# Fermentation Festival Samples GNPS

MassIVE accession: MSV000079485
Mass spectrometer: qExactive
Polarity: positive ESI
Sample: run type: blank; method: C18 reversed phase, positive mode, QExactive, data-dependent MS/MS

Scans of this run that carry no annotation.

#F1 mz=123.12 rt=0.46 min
**DOMINANT** 105.034, 123.117
**INTERMEDIATE** 105.045
**MINOR** 108.057

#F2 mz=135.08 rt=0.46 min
**DOMINANT** 107.086, 135.080
**INTERMEDIATE** 105.070, 107.049, 119.086
**MINOR** 109.065, 117.070

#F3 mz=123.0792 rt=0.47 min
**DOMINANT** 105.034, 123.080
**INTERMEDIATE** 105.045, 108.058
**MINOR** 121.102

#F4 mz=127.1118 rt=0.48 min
**DOMINANT** 109.065, 109.101, 127.112
**MINOR** 100.068, 109.029

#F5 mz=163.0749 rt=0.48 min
**DOMINANT** 105.034, 107.086, 117.070, 121.065, 145.065, 163.075
**INTERMEDIATE** 105.070, 107.049, 121.101, 123.080, 135.044, 135.080, 135.117, 147.080, 149.045
**MINOR** 119.085

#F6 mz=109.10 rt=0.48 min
**DOMINANT** 109.101
**INTERMEDIATE** 107.049
**MINOR** 107.086

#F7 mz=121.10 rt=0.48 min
**DOMINANT** 103.054, 105.070, 121.101
**INTERMEDIATE** 119.086
**MINOR** 105.045

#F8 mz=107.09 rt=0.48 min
**DOMINANT** 105.045, 105.070

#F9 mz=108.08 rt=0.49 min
**DOMINANT** 108.081
**INTERMEDIATE** 106.073

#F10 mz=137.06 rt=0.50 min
**DOMINANT** 109.065, 109.101, 137.060
**INTERMEDIATE** 119.049
**MINOR** 119.085

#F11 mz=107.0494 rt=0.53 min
**DOMINANT** 105.070, 107.049

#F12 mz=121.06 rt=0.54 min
**DOMINANT** 115.970
**INTERMEDIATE** 113.964
**MINOR** 105.070, 111.044

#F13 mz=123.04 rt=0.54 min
**DOMINANT** 100.025, 105.034, 116.966, 117.966, 118.035
**INTERMEDIATE** 113.964
**MINOR** 105.070, 115.943, 119.148, 121.019, 121.032

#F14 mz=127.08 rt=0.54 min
**DOMINANT** 103.956, 109.065, 109.101, 116.966, 116.973
**INTERMEDIATE** 103.949, 113.964, 118.943
**MINOR** 102.948, 109.029, 121.966

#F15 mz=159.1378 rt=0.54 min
**DOMINANT** 128.951, 135.945, 146.961
**INTERMEDIATE** 107.951, 114.972, 125.961, 153.956
**MINOR** 112.967, 113.964, 117.935, 117.960

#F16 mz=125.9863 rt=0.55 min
**DOMINANT** 102.948, 102.971
**INTERMEDIATE** 120.981
**MINOR** 116.972

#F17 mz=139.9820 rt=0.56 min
**DOMINANT** 116.966, 139.982
**INTERMEDIATE** 111.969

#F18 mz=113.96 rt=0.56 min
**DOMINANT** 113.964
**MINOR** 108.959

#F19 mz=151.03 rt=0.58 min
**DOMINANT** 110.009, 128.019
**INTERMEDIATE** 100.025, 105.004, 107.086, 146.030
**MINOR** 105.070, 109.065, 109.101, 116.966, 118.035, 123.081, 133.101, 140.983

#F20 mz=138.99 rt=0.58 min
**DOMINANT** 115.970
**INTERMEDIATE** 113.964, 116.972, 121.029
**MINOR** 114.971

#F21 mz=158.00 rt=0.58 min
**DOMINANT** 106.992, 111.969, 125.003
**INTERMEDIATE** 129.979
**MINOR** 102.092, 139.963, 158.003

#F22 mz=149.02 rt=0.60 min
**DOMINANT** 149.023
**INTERMEDIATE** 105.034, 107.951, 115.970, 121.029, 125.961, 130.966
**MINOR** 103.055, 111.044, 121.101, 121.152, 121.967, 131.049, 138.985, 143.965, 146.948

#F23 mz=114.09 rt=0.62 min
**DOMINANT** 114.092
**INTERMEDIATE** 108.958
**MINOR** 100.025

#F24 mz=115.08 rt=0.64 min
**DOMINANT** 115.076
**INTERMEDIATE** 111.929

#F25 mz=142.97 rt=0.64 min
**DOMINANT** 114.966, 120.024, 142.967
**INTERMEDIATE** 102.013, 113.964, 116.966, 117.966, 118.963, 125.096, 132.976, 140.983
**MINOR** 101.950, 119.962, 125.060

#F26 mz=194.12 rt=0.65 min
**DOMINANT** 135.044, 141.970, 142.978, 170.973, 194.117
**INTERMEDIATE** 118.955, 156.957
**MINOR** 107.049, 108.961, 113.964, 116.967, 147.957, 152.962, 160.980, 170.913, 188.924

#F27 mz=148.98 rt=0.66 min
**DOMINANT** 105.034, 107.951, 121.028, 125.961, 130.966, 148.977
**INTERMEDIATE** 115.970, 121.101, 131.049, 138.986
**MINOR** 103.054, 111.044, 113.964, 116.965

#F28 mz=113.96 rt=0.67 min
**DOMINANT** 113.964
**INTERMEDIATE** 108.958

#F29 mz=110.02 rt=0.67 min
**DOMINANT** 100.025, 105.004
**MINOR** 108.000

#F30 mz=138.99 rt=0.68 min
**DOMINANT** 115.970
**INTERMEDIATE** 121.029
**MINOR** 114.971, 116.972, 121.101
